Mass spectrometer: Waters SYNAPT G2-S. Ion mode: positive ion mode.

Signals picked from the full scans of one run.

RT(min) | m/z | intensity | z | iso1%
7.27 | 396.542 | 3.7e2 | - | -
7.27 | 141.957 | 3.4e2 | - | -
7.28 | 821.019 | 2.4e2 | - | -
7.29 | 279.091 | 4.7e2 | 1 | 22
7.31 | 113.963 | 4.9e2 | - | -
7.31 | 463.028 | 2.3e2 | 2 | 42
7.31 | 396.538 | 3.2e2 | - | -
7.32 | 437.471 | 3.3e2 | - | -
7.33 | 396.541 | 3.5e2 | - | -
7.33 | 411.516 | 2.9e2 | - | -
7.33 | 410.019 | 2.8e2 | - | -
7.33 | 141.958 | 3.5e2 | - | -
7.34 | 126.970 | 3.2e2 | - | -
7.34 | 410.025 | 3.2e2 | - | -
7.34 | 170.095 | 2.6e2 | - | -
7.36 | 410.027 | 2.3e2 | - | -
7.38 | 396.541 | 3.1e2 | - | -
7.38 | 133.928 | 2.7e2 | - | -
7.40 | 396.538 | 3.2e2 | - | -
7.40 | 437.471 | 3.1e2 | - | -
7.40 | 402.009 | 2.2e2 | - | -
7.40 | 131.929 | 3.4e2 | - | -
7.40 | 98.960 | 2.9e2 | - | -
7.40 | 411.511 | 2.2e2 | - | -
7.41 | 104.008 | 2.6e2 | - | -
7.44 | 437.466 | 2.1e2 | - | -
7.45 | 821.019 | 2.9e2 | - | -
7.46 | 445.573 | 2.2e2 | - | -
7.46 | 126.971 | 2.4e2 | - | -
7.47 | 97.968 | 4.0e2 | - | -
7.47 | 194.116 | 2.1e2 | - | -
7.47 | 437.472 | 3.5e2 | - | -
7.49 | 136.060 | 3.4e2 | - | -
7.49 | 104.009 | 2.4e2 | - | -
7.49 | 410.020 | 2.5e2 | - | -
7.50 | 396.540 | 3.2e2 | - | -
7.53 | 137.988 | 3.3e2 | - | -
7.53 | 396.545 | 3.0e2 | - | -
7.54 | 136.061 | 3.2e2 | - | -
7.54 | 214.916 | 2.8e2 | - | -
